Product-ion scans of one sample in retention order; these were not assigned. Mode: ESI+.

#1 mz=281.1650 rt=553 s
m/z 121.028 intensidad 33
m/z 123.032 intensidad 37
m/z 149.023 intensidad 532
m/z 150.027 intensidad 672
m/z 151.028 intensidad 999
m/z 206.091 intensidad 86
m/z 207.090 intensidad 149
m/z 281.163 intensidad 208

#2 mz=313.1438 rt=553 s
m/z 55.062 intensidad 43
m/z 91.056 intensidad 737
m/z 121.040 intensidad 39
m/z 142.131 intensidad 37
m/z 149.023 intensidad 999
m/z 149.048 intensidad 38
m/z 205.086 intensidad 304
m/z 239.194 intensidad 36
m/z 257.249 intensidad 62
m/z 313.145 intensidad 590

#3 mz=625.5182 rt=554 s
m/z 59.063 intensidad 25
m/z 60.061 intensidad 17
m/z 339.288 intensidad 30
m/z 566.603 intensidad 57
m/z 566.626 intensidad 13
m/z 567.611 intensidad 89
m/z 625.517 intensidad 999

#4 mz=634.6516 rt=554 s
m/z 71.063 intensidad 497
m/z 291.222 intensidad 558
m/z 354.415 intensidad 503
m/z 564.620 intensidad 706
m/z 576.609 intensidad 999
m/z 599.595 intensidad 509
m/z 616.636 intensidad 949
m/z 617.415 intensidad 765
m/z 617.445 intensidad 680
m/z 617.624 intensidad 591

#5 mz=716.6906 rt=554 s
m/z 59.063 intensidad 166
m/z 326.380 intensidad 9
m/z 601.523 intensidad 16
m/z 628.513 intensidad 5
m/z 639.630 intensidad 8
m/z 681.474 intensidad 5
m/z 698.622 intensidad 5
m/z 699.592 intensidad 46
m/z 699.625 intensidad 8
m/z 716.690 intensidad 999

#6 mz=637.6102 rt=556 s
m/z 268.299 intensidad 445
m/z 269.304 intensidad 310
m/z 286.310 intensidad 53
m/z 367.332 intensidad 54
m/z 368.386 intensidad 171
m/z 369.390 intensidad 119
m/z 564.608 intensidad 497
m/z 619.598 intensidad 249
m/z 619.657 intensidad 999
m/z 620.637 intensidad 61

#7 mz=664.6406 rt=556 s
m/z 439.208 intensidad 16
m/z 440.209 intensidad 43
m/z 495.264 intensidad 61
m/z 496.266 intensidad 105
m/z 551.326 intensidad 28
m/z 552.330 intensidad 120
m/z 607.382 intensidad 17
m/z 608.391 intensidad 175
m/z 646.639 intensidad 22
m/z 664.645 intensidad 999

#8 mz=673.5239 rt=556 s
m/z 358.343 intensidad 144
m/z 358.363 intensidad 27
m/z 560.571 intensidad 46
m/z 638.615 intensidad 999
m/z 639.596 intensidad 49
m/z 640.652 intensidad 37
m/z 655.619 intensidad 55

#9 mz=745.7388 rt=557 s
m/z 88.113 intensidad 42
m/z 354.407 intensidad 50
m/z 354.422 intensidad 36
m/z 355.411 intensidad 64
m/z 466.535 intensidad 514
m/z 467.536 intensidad 999
m/z 604.542 intensidad 39
m/z 745.743 intensidad 172

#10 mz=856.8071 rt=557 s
m/z 184.073 intensidad 41
m/z 466.533 intensidad 999
m/z 578.633 intensidad 28
m/z 600.514 intensidad 22
m/z 761.505 intensidad 153
m/z 773.534 intensidad 54
m/z 791.557 intensidad 137
m/z 821.600 intensidad 25
m/z 821.632 intensidad 22
m/z 838.720 intensidad 35

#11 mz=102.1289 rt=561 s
m/z 57.074 intensidad 29
m/z 58.068 intensidad 64
m/z 60.047 intensidad 498
m/z 60.083 intensidad 297
m/z 72.082 intensidad 10
m/z 74.098 intensidad 35
m/z 84.082 intensidad 10
m/z 102.128 intensidad 999

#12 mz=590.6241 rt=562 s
m/z 177.113 intensidad 6
m/z 268.297 intensidad 82
m/z 291.230 intensidad 15
m/z 296.328 intensidad 11
m/z 312.362 intensidad 8
m/z 324.363 intensidad 215
m/z 340.353 intensidad 7
m/z 572.585 intensidad 19
m/z 573.399 intensidad 25
m/z 590.622 intensidad 999

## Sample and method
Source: Mus musculus
Time: 16 weeks of age
Strain: C57BL/6
Treatment: high-fat diet
Material: dorsal root ganglia
Project: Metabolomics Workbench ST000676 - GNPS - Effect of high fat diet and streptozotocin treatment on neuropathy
